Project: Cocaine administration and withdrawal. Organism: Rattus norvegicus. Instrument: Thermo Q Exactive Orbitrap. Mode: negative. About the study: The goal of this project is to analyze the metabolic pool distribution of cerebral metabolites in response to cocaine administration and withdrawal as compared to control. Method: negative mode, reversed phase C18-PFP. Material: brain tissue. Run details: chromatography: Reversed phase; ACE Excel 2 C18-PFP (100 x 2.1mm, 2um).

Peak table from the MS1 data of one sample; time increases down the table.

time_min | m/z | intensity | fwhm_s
5.44 | 587.9 | 8.5e5 | 3
5.44 | 548.6 | 1.7e5 | 5
5.44 | 574.9 | 1.6e5 | 2
5.44 | 647.3 | 1.4e5 | 2
5.44 | 855.5 | 1.3e5 | 6
5.44 | 315.1 | 8.8e4 | 2
5.44 | 469.5 | 6.8e4 | 4
5.44 | 267.4 | 6.6e5 | 2
5.44 | 314.1 | 1.3e5 | 4
5.44 | 728.3 | 5.9e4 | 3
5.45 | 562.1 | 1.6e7 | 3
5.45 | 473.4 | 3.0e6 | 2
5.45 | 585.7 | 1.0e6 | 3
5.45 | 277.4 | 1.2e5 | 2
5.45 | 902.8 | 9.4e4 | 4
5.46 | 281.3 | 1.9e8 | 3
5.46 | 562.9 | 1.2e8 | 2
5.46 | 326.9 | 2.6e6 | 3
5.46 | 615.2 | 1.6e5 | 4
5.46 | 343.2 | 1.0e5 | 4
5.46 | 506.4 | 6.8e4 | 4
5.46 | 647.7 | 6.6e4 | 4
5.47 | 498.3 | 1.7e6 | 2
5.47 | 355.4 | 1.4e5 | 2
5.47 | 627.4 | 1.3e5 | 3
5.48 | 640.4 | 3.1e6 | 2
5.48 | 972.7 | 1.0e5 | 1
5.48 | 550.9 | 4.9e6 | 2
5.48 | 613.0 | 1.5e6 | 3
5.48 | 601.0 | 2.6e5 | 2
5.48 | 603.0 | 2.3e5 | 2
5.48 | 614.9 | 1.6e5 | 4
5.48 | 661.7 | 1.2e5 | 2
5.48 | 949.1 | 1.1e5 | 1
5.49 | 331.3 | 2.0e7 | 2
5.49 | 474.3 | 9.0e5 | 2
5.49 | 335.2 | 1.8e5 | 1
5.49 | 590.6 | 1.3e5 | 3
5.49 | 377.0 | 1.3e5 | 2
5.49 | 664.9 | 9.4e4 | 1
5.49 | 591.2 | 6.7e4 | 3
5.50 | 229.3 | 1.7e5 | 2
5.50 | 302.5 | 1.3e5 | 2
5.50 | 299.3 | 7.1e4 | 2
5.50 | 248.3 | 1.7e5 | 2
5.50 | 876.3 | 6.6e4 | 5
5.51 | 319.3 | 1.2e6 | 2
5.51 | 538.8 | 1.1e6 | 3
5.51 | 831.6 | 1.9e5 | 5
5.51 | 315.9 | 6.3e4 | 3
5.52 | 269.3 | 3.1e7 | 3
5.52 | 450.3 | 2.2e6 | 2
5.52 | 205.2 | 8.8e5 | 2
5.52 | 576.9 | 5.3e5 | 2
5.52 | 314.9 | 3.0e5 | 3
5.52 | 901.0 | 2.9e5 | 2
5.52 | 353.1 | 1.4e5 | 2
5.52 | 524.5 | 7.1e4 | 3
5.52 | 761.6 | 5.9e4 | 3
5.52 | 307.3 | 1.1e7 | 2
5.52 | 576.3 | 2.9e5 | 3
5.52 | 646.7 | 1.4e5 | 5
5.52 | 339.4 | 1.0e5 | 3
5.52 | 254.6 | 7.4e4 | 3
5.52 | 616.2 | 6.7e4 | 2
5.53 | 476.3 | 1.1e6 | 2
5.53 | 349.4 | 9.4e4 | 2
5.53 | 237.2 | 5.8e4 | 2
5.53 | 354.1 | 5.7e4 | 3
5.53 | 352.4 | 5.6e4 | 2
5.54 | 357.3 | 1.3e6 | 2
5.54 | 871.5 | 1.7e5 | 2
5.54 | 875.2 | 9.4e4 | 5
5.54 | 435.4 | 8.0e4 | 2
5.54 | 760.5 | 7.8e4 | 3
5.54 | 877.4 | 7.4e4 | 4
5.54 | 849.6 | 6.4e4 | 3
5.54 | 873.5 | 1.2e5 | 4
5.54 | 645.7 | 6.7e4 | 5
5.54 | 834.1 | 5.6e4 | 2
5.55 | 602.1 | 1.7e5 | 1
5.55 | 897.4 | 1.2e5 | 1
5.55 | 616.9 | 8.9e4 | 2
5.55 | 295.3 | 8.7e6 | 2
5.55 | 340.9 | 1.1e5 | 3
5.55 | 591.0 | 9.8e4 | 1
5.55 | 599.4 | 8.9e4 | 3
5.55 | 848.2 | 5.7e4 | 5
5.56 | 500.3 | 2.0e6 | 1
5.57 | 364.4 | 3.9e5 | 2
5.57 | 999.4 | 7.4e4 | 2
5.57 | 650.5 | 5.7e4 | 3
5.57 | 318.5 | 4.4e7 | 1
5.57 | 317.6 | 1.1e7 | 1
5.57 | 637.5 | 4.8e6 | 1
5.57 | 635.5 | 7.0e5 | 2
5.57 | 614.4 | 3.9e5 | 2
5.57 | 976.8 | 1.6e5 | 2
5.57 | 346.4 | 9.9e4 | 3
5.57 | 416.4 | 7.2e4 | 1
5.57 | 403.4 | 5.9e4 | 2
5.57 | 652.2 | 5.6e4 | 3
5.58 | 316.7 | 2.0e6 | 2
5.58 | 602.3 | 1.3e6 | 3
5.58 | 954.1 | 2.2e5 | 2
5.58 | 315.6 | 2.2e5 | 2
5.58 | 445.4 | 1.2e5 | 7
5.58 | 559.7 | 1.1e5 | 4
5.58 | 634.4 | 9.7e4 | 3
5.58 | 650.1 | 8.3e4 | 3
5.58 | 651.4 | 7.6e4 | 4
5.58 | 602.0 | 4.2e6 | 2
5.58 | 476.3 | 3.6e6 | 2
5.58 | 603.3 | 9.5e5 | 2
5.58 | 600.5 | 5.4e5 | 3
5.58 | 333.4 | 4.3e5 | 3
5.59 | 564.4 | 1.8e5 | 2
5.59 | 730.2 | 6.0e4 | 4
5.60 | 283.3 | 9.3e7 | 3
5.60 | 566.9 | 2.6e7 | 2
5.60 | 565.9 | 4.5e6 | 2
5.60 | 328.9 | 1.8e6 | 2
5.60 | 824.4 | 8.3e5 | 2
5.60 | 616.0 | 6.9e5 | 3
5.60 | 615.1 | 4.0e5 | 3
5.60 | 629.2 | 2.2e5 | 3
5.60 | 801.6 | 9.9e4 | 2
5.60 | 322.4 | 9.9e4 | 2
5.60 | 277.4 | 9.3e4 | 4
5.60 | 907.8 | 7.4e4 | 2
5.60 | 667.5 | 6.9e4 | 2
5.60 | 929.6 | 6.4e4 | 2
5.60 | 662.9 | 6.3e4 | 3
5.60 | 729.3 | 5.8e4 | 2
5.60 | 606.8 | 2.3e5 | 2
5.60 | 249.2 | 9.2e4 | 3
5.60 | 381.2 | 7.6e4 | 3
5.60 | 572.2 | 5.7e4 | 2
5.61 | 776.5 | 1.4e5 | 2
5.61 | 231.2 | 1.2e5 | 2
5.61 | 337.2 | 9.7e4 | 3
5.61 | 353.5 | 7.9e4 | 2
5.61 | 225.3 | 7.2e4 | 3
5.61 | 367.0 | 7.1e4 | 3
5.62 | 464.4 | 2.0e5 | 2
5.62 | 452.3 | 1.8e5 | 2
5.62 | 554.1 | 1.6e5 | 2
5.62 | 633.0 | 8.0e4 | 1
5.62 | 800.4 | 5.8e4 | 3
5.62 | 904.7 | 5.7e4 | 2
5.63 | 323.1 | 8.8e4 | 2
5.63 | 578.0 | 3.5e5 | 2
5.63 | 592.0 | 3.1e5 | 3
5.64 | 888.2 | 6.8e4 | 7
5.65 | 923.4 | 1.0e5 | 2
5.65 | 835.6 | 6.6e4 | 8
5.65 | 309.3 | 1.2e7 | 2
5.65 | 359.4 | 3.1e5 | 2
5.65 | 354.9 | 1.7e5 | 2
5.65 | 619.0 | 1.6e5 | 2
5.65 | 855.5 | 1.2e5 | 4
5.65 | 873.1 | 1.2e5 | 3
5.65 | 619.9 | 1.1e5 | 2
5.65 | 875.4 | 8.4e4 | 4
5.66 | 658.9 | 8.0e4 | 2
5.66 | 502.4 | 5.6e4 | 2
5.66 | 478.3 | 2.5e6 | 2
5.66 | 363.2 | 1.0e6 | 1
5.66 | 275.3 | 5.4e5 | 2
5.66 | 295.3 | 3.3e5 | 2
5.66 | 332.3 | 2.9e5 | 38
5.66 | 957.1 | 2.8e5 | 1
5.66 | 257.3 | 2.5e5 | 2
5.66 | 219.2 | 1.5e5 | 2
5.66 | 380.8 | 1.2e5 | 2
5.66 | 289.3 | 1.1e5 | 2
5.66 | 561.7 | 1.0e5 | 2
5.67 | 392.7 | 1.8e5 | 2
5.68 | 538.3 | 9.9e4 | 3
5.68 | 971.4 | 9.7e4 | 2
5.68 | 297.4 | 1.6e6 | 2
5.68 | 568.0 | 1.0e6 | 2
5.68 | 452.3 | 7.7e5 | 2
5.68 | 554.1 | 7.1e5 | 2
5.68 | 407.3 | 1.1e5 | 2
5.68 | 604.1 | 9.5e4 | 2
5.68 | 985.0 | 5.6e4 | 3
5.69 | 567.3 | 1.1e5 | 2
5.69 | 945.3 | 8.0e4 | 2
5.70 | 872.8 | 6.2e4 | 3
5.70 | 594.0 | 2.4e5 | 2
5.70 | 796.2 | 8.3e4 | 4
5.71 | 580.1 | 2.3e5 | 2
5.71 | 876.3 | 8.1e4 | 3
5.72 | 245.3 | 5.9e4 | 2
5.72 | 561.8 | 1.1e5 | 4
5.73 | 335.4 | 1.3e5 | 2
5.74 | 297.4 | 1.6e6 | 2
5.74 | 979.5 | 9.0e4 | 2
5.74 | 478.4 | 1.0e7 | 2
